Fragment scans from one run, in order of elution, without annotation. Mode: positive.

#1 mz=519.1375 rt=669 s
mz <- c(281.0509, 299.0616, 149.0447, 147.0656, 326.9658, 415.0367, 341.0172, 344.9758, 221.0838, 359.0263, 223.0627, 519.1421, 225.0423, 167.0557, 207.0321, 239.0949)
intensity <- c(9999, 4548, 4477, 2219, 1994, 1838, 1550, 1481, 1330, 464, 420, 303, 300, 266, 263, 233)

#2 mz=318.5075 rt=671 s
mz <- c(95.1111, 159.1849, 125.9598, 175.2276, 254.8752, 249.8663, 258.0245, 150.0638, 286.3253, 270.2160, 125.1348, 134.0980, 104.1371, 122.1501)
intensity <- c(9999, 1599, 1064, 1044, 721, 588, 586, 513, 382, 343, 330, 319, 319, 310)

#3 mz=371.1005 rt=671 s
mz <- c(285.0094, 355.0699, 266.9988, 281.0510, 149.0449, 299.0602, 339.0377, 268.9780)
intensity <- c(9999, 9228, 8481, 1286, 720, 557, 543, 409)

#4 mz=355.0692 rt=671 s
mz <- c(266.9908, 284.9851, 269.0238, 339.0314)
intensity <- c(9999, 2634, 655, 578)

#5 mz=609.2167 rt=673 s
mz <- c(323.2969, 324.3939, 524.2673, 592.2104, 591.0589, 325.2372, 551.4902, 573.4845, 550.5347, 599.9677, 553.2727, 548.3822, 279.3259, 499.4305, 569.7025, 295.2630, 549.2270, 463.3382, 535.3073, 561.0532, 534.4347, 290.0815)
intensity <- c(9999, 4924, 3427, 3261, 3200, 2287, 2187, 1678, 1448, 1421, 1391, 1186, 1168, 1100, 925, 868, 731, 700, 697, 654, 643, 612)

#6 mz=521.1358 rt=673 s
mz <- c(221.1393, 283.0479, 281.0510, 149.0445, 299.0618, 301.0591, 282.0505, 328.9633, 147.0658, 417.0340, 300.0605, 346.9763, 343.0135, 221.0823, 444.1451, 105.8848, 151.0406, 264.1768, 327.9623, 263.8552, 164.2086, 96.0503)
intensity <- c(9999, 6083, 5341, 5327, 3657, 2759, 2541, 2127, 1983, 1888, 1387, 1283, 1207, 954, 948, 880, 876, 831, 757, 649, 641, 631)

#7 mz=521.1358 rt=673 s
mz <- c(505.0221, 283.0457, 281.0419, 503.7433, 282.0667, 299.0099, 301.1601, 221.1332, 300.2520, 505.6756, 502.5528)
intensity <- c(9999, 2829, 2101, 1254, 926, 449, 359, 315, 302, 279, 266)

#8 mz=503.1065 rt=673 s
mz <- c(281.0510, 149.0448, 415.0367, 299.0616, 147.0656, 326.9658, 344.9764, 221.0842, 341.0176, 359.0284, 167.0555, 205.1482, 239.0946, 399.0070)
intensity <- c(9999, 7724, 4729, 4523, 4250, 3259, 2951, 2485, 2456, 1097, 669, 503, 471, 240)

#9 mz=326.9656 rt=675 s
mz <- c(326.9651, 215.0701, 311.9410)
intensity <- c(9999, 140, 87)

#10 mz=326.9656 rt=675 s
mz <- c(308.9377, 250.9098, 133.1548, 267.2817, 253.3055, 177.1259, 123.0074, 215.1274, 174.9944, 221.1178, 135.0049, 318.3615, 285.1867, 249.2192, 265.2761, 127.0295, 228.2012, 145.0497, 281.2708, 114.0934, 257.0347, 210.1970)
intensity <- c(9999, 6163, 4467, 3854, 3709, 2764, 2456, 2130, 1576, 1556, 1294, 1274, 1216, 1149, 1072, 983, 935, 926, 913, 912, 874, 757)

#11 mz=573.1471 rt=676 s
mz <- c(524.1188, 374.1592, 376.1287, 523.1691, 375.1409, 555.4152, 508.1747, 556.2298, 554.4810)
intensity <- c(9999, 1679, 1353, 1205, 659, 639, 392, 392, 356)

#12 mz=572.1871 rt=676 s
mz <- c(523.0955, 375.0898, 373.1092, 374.1088, 522.0894, 487.3795, 555.3152, 563.0656, 554.3436, 372.4203)
intensity <- c(9999, 2035, 1383, 1134, 981, 485, 425, 356, 253, 222)

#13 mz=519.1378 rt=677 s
mz <- c(281.0510, 149.0446, 299.0615, 147.0656, 415.0363, 326.9661, 344.9755, 221.0842, 341.0169, 223.0635, 359.0302, 139.1250, 101.0025, 207.0262, 379.7489, 306.2321, 225.0459, 183.2207)
intensity <- c(9999, 4506, 3779, 2544, 2230, 2175, 1991, 1452, 654, 531, 515, 368, 358, 320, 320, 309, 285, 282)

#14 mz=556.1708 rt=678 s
mz <- c(223.0635, 281.0509, 355.0698, 299.0605, 225.0438, 207.0319, 285.0090, 266.9989, 297.0825, 371.1014, 209.0117, 299.0916)
intensity <- c(9999, 8940, 6821, 4091, 2756, 1804, 1440, 1190, 953, 427, 297, 220)

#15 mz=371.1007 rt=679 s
mz <- c(355.0700, 285.0096, 266.9989, 281.0512, 299.0623, 149.0448, 268.9782, 339.0389)
intensity <- c(9999, 9828, 8847, 1382, 720, 700, 481, 412)

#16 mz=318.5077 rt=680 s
mz <- c(95.1094, 121.0636, 108.1333, 126.1309, 224.2087, 278.9146, 298.6843, 214.2686, 208.2648, 199.2216, 188.0967)
intensity <- c(9999, 1418, 1191, 1034, 615, 565, 465, 463, 448, 364, 339)

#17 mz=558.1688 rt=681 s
mz <- c(223.0635, 357.0672, 283.0484, 281.0510, 225.0595, 355.0705, 282.0503, 301.0574, 299.0609, 224.0645, 227.0409, 207.0331, 356.0686, 300.0614, 287.0064, 209.0300, 266.9950, 285.0099, 268.9999, 383.8961, 241.7321, 288.9664)
intensity <- c(9999, 9276, 7831, 6674, 6284, 3730, 3166, 3017, 2651, 2292, 1677, 1654, 1467, 1346, 1207, 1015, 903, 728, 713, 616, 590, 586)

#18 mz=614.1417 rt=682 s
mz <- c(579.0179, 597.1609, 596.5027, 505.1092)
intensity <- c(9999, 6327, 1266, 611)

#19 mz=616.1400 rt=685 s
mz <- c(581.0788, 599.0573, 597.9961, 507.1805, 607.3313, 581.9726, 531.2678)
intensity <- c(9999, 6654, 880, 646, 493, 407, 295)

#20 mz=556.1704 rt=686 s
mz <- c(223.0635, 281.0508, 355.0697, 299.0604, 225.0435, 207.0322, 285.0096, 266.9993, 297.0832, 538.3708, 133.0863, 405.1598, 414.9087, 503.0943, 297.3078, 160.1333, 289.0886)
intensity <- c(9999, 8612, 6425, 3305, 2756, 1660, 1093, 920, 712, 350, 336, 231, 228, 213, 211, 204, 202)

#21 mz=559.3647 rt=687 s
mz <- c(501.3396, 503.3200, 504.2691, 543.2827, 375.1372, 502.3354, 374.2845, 542.3514, 373.1773, 225.1303, 523.4271, 447.9307, 541.4738, 475.2970, 500.4596, 549.5200, 223.1621, 276.9736, 417.0866, 551.0862, 505.1269, 540.4571)
intensity <- c(9999, 7016, 5117, 2456, 1985, 1791, 1529, 1527, 1451, 1147, 1021, 921, 675, 659, 574, 501, 477, 455, 417, 363, 362, 329)

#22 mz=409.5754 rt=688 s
mz <- c(109.1462, 376.9063, 378.2752, 348.8477, 110.1200)
intensity <- c(9999, 3444, 528, 281, 240)

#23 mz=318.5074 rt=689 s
mz <- c(271.7567, 123.1024, 126.1477, 234.1163, 112.1481, 96.1276, 268.2845, 300.2244, 301.3759)
intensity <- c(9999, 9696, 9101, 8817, 6913, 6664, 5395, 4152, 3620)

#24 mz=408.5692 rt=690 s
mz <- c(109.0973, 375.8927, 108.1185)
intensity <- c(9999, 4895, 4799)

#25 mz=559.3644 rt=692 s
mz <- c(503.2015, 542.4269, 541.3771)
intensity <- c(9999, 477, 373)

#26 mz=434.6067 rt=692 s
mz <- c(134.1335, 116.1007)
intensity <- c(9999, 247)

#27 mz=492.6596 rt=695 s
mz <- c(396.3849, 433.2597, 447.3153, 432.2044, 475.3800, 434.5096, 457.1546, 456.2449, 476.4388, 483.3837, 379.9211, 460.4587, 455.2905, 484.2633, 402.9483, 403.9885, 411.1921, 464.6519, 473.9232, 209.1826, 436.1741, 461.7422)
intensity <- c(9999, 8198, 6740, 5439, 4992, 4882, 4038, 3864, 3599, 3168, 2574, 2396, 2170, 2152, 2127, 1859, 1790, 1696, 1629, 1396, 1335, 1288)

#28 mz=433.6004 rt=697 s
mz <- c(134.1335, 133.1274, 116.1007)
intensity <- c(9999, 3449, 226)

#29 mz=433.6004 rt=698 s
mz <- c(134.0923, 133.1177, 397.2705)
intensity <- c(9999, 3523, 416)

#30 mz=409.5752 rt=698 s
mz <- c(109.1018, 110.1050, 354.2191, 369.1368, 350.2588, 351.1317)
intensity <- c(9999, 1961, 1053, 316, 286, 259)

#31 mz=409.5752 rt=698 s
mz <- c(109.0830, 110.0794, 379.1962, 329.2283, 391.7229, 354.2706, 393.3036, 108.1431, 351.3847)
intensity <- c(9999, 2058, 670, 659, 543, 443, 400, 244, 215)

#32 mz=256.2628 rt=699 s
mz <- c(239.2350, 221.1999, 203.1548, 238.1897, 97.1358, 143.0762, 179.2006, 137.1714, 111.0840, 157.0995, 102.0760, 183.2284, 155.1761, 115.1156, 169.0815, 147.1264, 123.1127, 167.1467, 197.1841, 214.2399, 219.9530, 164.9721)
intensity <- c(9999, 9453, 4384, 2533, 923, 815, 637, 542, 433, 427, 422, 420, 418, 361, 324, 324, 279, 279, 242, 235, 225, 217)

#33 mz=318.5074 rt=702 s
mz <- c(300.3394, 301.3746, 112.1505, 169.2204, 66.0372, 152.1648, 240.2329, 151.1319)
intensity <- c(9999, 9984, 6396, 5717, 4372, 4304, 3911, 3886)

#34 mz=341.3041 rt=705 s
mz <- c(285.2687, 267.2332, 97.1165, 95.1024, 109.1286, 81.1072, 123.0974, 111.1086, 249.2465, 137.1306, 151.1308, 165.1595, 125.0839, 179.2072, 193.2448, 99.1215, 153.2025, 71.1026, 215.2273, 79.1022, 103.1415, 139.0706)
intensity <- c(9999, 5160, 3865, 3813, 2881, 2743, 2423, 2320, 1619, 1493, 832, 639, 585, 441, 371, 334, 279, 254, 232, 228, 225, 219)

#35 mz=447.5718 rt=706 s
mz <- c(147.0988, 148.1023, 104.0705, 128.0818, 105.0770)
intensity <- c(9999, 925, 877, 812, 314)

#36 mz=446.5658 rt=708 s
mz <- c(147.0972, 128.0607, 104.0597, 105.1350, 146.1871)
intensity <- c(9999, 1125, 921, 411, 266)

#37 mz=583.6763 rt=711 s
mz <- c(525.5653, 524.5870, 219.2429, 528.1806, 498.0306, 523.1693, 565.5494, 566.6581, 509.7560, 285.2215, 359.3367, 300.0071, 540.4160, 207.1320, 313.1764, 501.0348, 553.2938, 545.3455, 467.2430, 485.3350, 551.7786, 499.0952)
intensity <- c(9999, 7473, 4434, 2666, 2446, 2125, 1431, 1404, 1311, 1210, 1162, 947, 911, 901, 823, 785, 759, 690, 609, 595, 581, 541)

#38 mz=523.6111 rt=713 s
mz <- c(206.1111, 205.1050, 164.1228, 224.1441, 163.1167, 223.1379, 207.1174, 204.0987, 505.6029, 504.5963, 192.0956, 133.0839, 162.1104, 191.1117, 192.1179, 163.0944, 134.0903, 164.1005, 523.6118, 191.0894, 173.0785, 136.1061)
intensity <- c(9999, 8261, 5956, 5058, 4909, 2522, 1905, 1199, 818, 625, 536, 534, 531, 529, 496, 393, 386, 375, 361, 340, 303, 287)

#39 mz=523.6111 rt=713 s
mz <- c(491.5281, 224.0938, 463.5556, 490.5897, 505.5556, 223.1042, 206.0863, 504.5889, 205.0894, 164.1011, 207.0895, 163.0972, 204.0955, 503.6142)
intensity <- c(9999, 4184, 4157, 3232, 2340, 2023, 1921, 1769, 1588, 444, 413, 366, 273, 200)

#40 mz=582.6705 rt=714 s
mz <- c(526.2389, 524.7844, 523.5648, 565.2117, 527.1650, 546.9651, 525.4930, 497.2418, 503.1510, 546.2817, 522.2859, 570.3802, 547.5855, 290.9337, 337.2818, 505.3782, 536.4391, 476.4704, 480.8498, 233.7701, 402.2793, 398.3575)
intensity <- c(9999, 7693, 7425, 6766, 2297, 2024, 1911, 1881, 1533, 1255, 1114, 1033, 959, 940, 795, 788, 766, 618, 615, 609, 565, 554)

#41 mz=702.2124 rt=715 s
mz <- c(355.0696, 341.0175, 223.0632, 281.0509, 285.0095, 359.0281, 266.9984, 299.0614, 429.0863, 225.0425, 149.0446, 147.0653, 297.0818, 207.0327, 371.1009, 415.0349)
intensity <- c(9999, 3552, 3049, 2861, 1937, 1832, 1544, 1501, 1054, 771, 720, 421, 384, 372, 331, 259)

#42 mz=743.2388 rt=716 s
mz <- c(725.8234, 666.4759, 686.1033, 547.2014, 684.6364, 447.0240, 460.0225, 278.8844, 520.2867, 547.9879, 524.3656, 296.8836, 696.4224, 469.3660, 704.5988, 705.7110, 521.0154, 675.0563, 445.0899, 457.2117, 647.0193, 655.3882)
intensity <- c(9999, 8250, 5561, 5312, 4991, 4755, 4662, 4414, 4353, 4047, 3934, 3549, 3415, 3204, 3074, 2949, 2917, 2765, 2708, 2626, 2560, 2560)

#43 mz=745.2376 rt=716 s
mz <- c(689.3213, 375.0258, 727.4846, 722.5625, 667.5532, 448.9655, 726.6182, 467.1727, 523.1257, 557.2780, 687.8027, 270.2767, 624.5714, 380.1752, 312.3608, 686.3906, 596.3748, 372.3406, 300.9250, 659.5640, 660.8217, 653.1498)
intensity <- c(9999, 3369, 1971, 1406, 1283, 1146, 1141, 1107, 1009, 977, 677, 643, 630, 537, 496, 465, 454, 452, 424, 413, 413, 403)

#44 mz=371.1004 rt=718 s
mz <- c(285.0093, 355.0696, 266.9986, 281.0508, 149.0446, 299.0615, 268.9787, 339.0384, 111.0438, 129.0546)
intensity <- c(9999, 9687, 8979, 1318, 749, 546, 467, 402, 331, 222)

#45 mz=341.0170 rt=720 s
mz <- c(341.0164, 324.9960, 325.8812, 327.0096, 323.2715, 267.2375)
intensity <- c(9999, 6874, 1263, 351, 195, 189)

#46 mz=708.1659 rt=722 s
mz <- c(708.1594, 673.0922)
intensity <- c(9999, 177)

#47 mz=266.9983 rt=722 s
mz <- c(266.9990, 250.9676)
intensity <- c(9999, 347)

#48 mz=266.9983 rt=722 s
mz <- c(249.0950, 176.1839, 232.2709, 255.9705, 257.0200, 250.7959, 161.1519, 252.1056, 239.1063, 225.1042, 167.1667, 168.9689, 170.1256, 213.0302, 221.2050, 155.0935, 122.1274, 177.1863, 135.0002, 128.9591, 257.8694, 153.9975)
intensity <- c(9999, 3324, 3168, 2584, 2527, 2429, 2072, 1762, 1618, 1586, 1531, 1414, 985, 836, 779, 723, 659, 650, 647, 396, 329, 322)

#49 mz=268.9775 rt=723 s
mz <- c(268.9797, 252.9646, 251.9683, 223.9417, 132.1667, 213.1637, 143.8854, 96.1217)
intensity <- c(9999, 253, 147, 127, 122, 115, 108, 94)

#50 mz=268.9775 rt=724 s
mz <- c(145.1262, 185.1974, 171.2096, 251.2759, 159.1358, 155.1606, 213.2041, 173.2177, 252.1147, 187.1147, 205.2296, 154.0829)
intensity <- c(9999, 4253, 3697, 2287, 2182, 2095, 2074, 1323, 1312, 848, 762, 605)

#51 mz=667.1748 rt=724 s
mz <- c(429.1305, 622.3500, 632.3442, 611.3817, 650.5169, 609.0276, 341.1138, 581.9327, 621.2273, 415.1715, 607.6649, 550.0275, 381.3649, 648.3485, 509.1857, 357.3784, 347.2522, 355.1923, 610.5368, 560.1315, 221.2352, 387.0870)
intensity <- c(9999, 3689, 1730, 1308, 1059, 879, 810, 785, 723, 620, 597, 571, 554, 552, 549, 543, 541, 495, 495, 494, 458, 446)

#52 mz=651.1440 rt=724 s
mz <- c(355.0710, 429.1213, 221.1008, 632.5858, 489.0997, 566.2442, 593.5938, 642.6086, 591.3097, 559.7535, 569.2307, 592.5760, 295.1052, 563.1633, 553.2575, 463.1692, 631.0930, 618.7385, 588.7906, 341.0422, 579.4208, 561.1943)
intensity <- c(9999, 9855, 7354, 5087, 3772, 3713, 2064, 1764, 1616, 1576, 1554, 1458, 1290, 1288, 1236, 1199, 917, 884, 821, 794, 788, 762)

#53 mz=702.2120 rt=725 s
mz <- c(355.0698, 341.0188, 281.0507, 223.0629, 266.9996, 359.0292, 299.0609, 285.0090, 429.0891, 225.0425, 149.0445, 371.1021, 316.2502, 299.1040, 287.1577, 433.4811, 495.3042, 450.3279, 109.9381, 165.7934)
intensity <- c(9999, 4226, 3420, 3178, 2002, 1988, 1855, 1534, 1245, 915, 685, 465, 408, 377, 361, 348, 335, 318, 310, 274)

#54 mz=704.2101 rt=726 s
mz <- c(669.0275, 447.0922, 373.1287, 445.1474, 431.1338, 371.1779, 429.1155, 372.1302, 446.2089, 430.1195, 223.1037, 653.3019, 297.1776, 357.0613, 224.1437, 299.1090, 315.3220, 282.1132, 355.0654, 521.2349, 356.0105, 225.1316)
intensity <- c(9999, 5737, 2693, 2651, 2566, 1748, 1651, 1503, 1420, 1313, 911, 870, 845, 832, 806, 741, 620, 565, 554, 545, 517, 504)

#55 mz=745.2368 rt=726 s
mz <- c(375.0838, 541.3480, 695.1928, 728.7347, 340.8527, 450.3063, 668.5256, 280.9177, 524.0138, 686.3173, 445.1302, 239.8752, 410.3968, 687.1867, 688.1994, 523.1484, 477.4185, 587.7573, 449.0965)
intensity <- c(9999, 4162, 3249, 2990, 2055, 2025, 1827, 1758, 1744, 1658, 1642, 1494, 1383, 1272, 838, 732, 731, 522, 445)

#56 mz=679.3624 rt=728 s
mz <- c(662.6033, 661.8127, 621.1660, 451.4139, 433.3940, 227.2704, 292.3068, 186.1447, 605.3325, 634.5763, 336.4188)
intensity <- c(9999, 7179, 2484, 2049, 1909, 1510, 1413, 1209, 657, 602, 403)

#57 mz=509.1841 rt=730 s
mz <- c(453.0365, 223.0615, 279.0858, 397.0450, 453.7115)
intensity <- c(9999, 1335, 875, 496, 252)

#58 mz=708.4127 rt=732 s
mz <- c(249.1404, 202.8247, 573.7929, 101.1275, 672.1853, 540.8836, 178.9315, 409.9335, 288.7311, 374.9987, 122.1344)
intensity <- c(9999, 9597, 9222, 8831, 8761, 8734, 8702, 8681, 8579, 8332, 8145)

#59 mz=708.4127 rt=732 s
mz <- c(621.2867, 622.4141, 672.9688, 669.0807, 377.2999, 597.5015, 574.4979, 357.1165, 465.1349, 359.3158, 690.6902, 479.1872, 226.2782, 434.6793, 432.2249, 415.5081, 450.1488, 612.1827, 225.1196, 650.3778, 191.0439, 524.4257)
intensity <- c(9999, 5937, 2930, 1703, 1122, 963, 924, 895, 800, 765, 732, 652, 647, 548, 535, 518, 505, 420, 358, 357, 352, 338)

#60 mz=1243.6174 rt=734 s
mz <- c(622.3209, 623.3355, 621.3070, 509.1978)
intensity <- c(9999, 5966, 4438, 225)

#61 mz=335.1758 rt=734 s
mz <- c(279.0856, 243.1756, 271.1837, 223.0461, 277.1607, 215.1262, 213.1350, 281.1485, 205.0889, 305.1990, 231.1599, 193.0865, 159.1876, 269.2704)
intensity <- c(9999, 4326, 3603, 2153, 1196, 833, 790, 714, 409, 363, 309, 301, 210, 207)

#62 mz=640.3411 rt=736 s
mz <- c(623.3518, 434.2538, 584.3060, 433.1176, 499.1378, 622.4293, 332.1899, 388.1734, 354.4336, 585.0240)
intensity <- c(9999, 2303, 1572, 985, 964, 779, 406, 398, 221, 213)

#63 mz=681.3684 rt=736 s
mz <- c(622.3807, 621.3500, 639.4189, 625.2991, 673.0573, 500.4464, 355.9391, 600.2609, 583.4521)
intensity <- c(9999, 1896, 1277, 459, 348, 315, 283, 237, 201)

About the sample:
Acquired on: LTQ Velos ETD
Run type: pooled QC
Method: lipidomics LC-MS/MS positive mode
Dataset: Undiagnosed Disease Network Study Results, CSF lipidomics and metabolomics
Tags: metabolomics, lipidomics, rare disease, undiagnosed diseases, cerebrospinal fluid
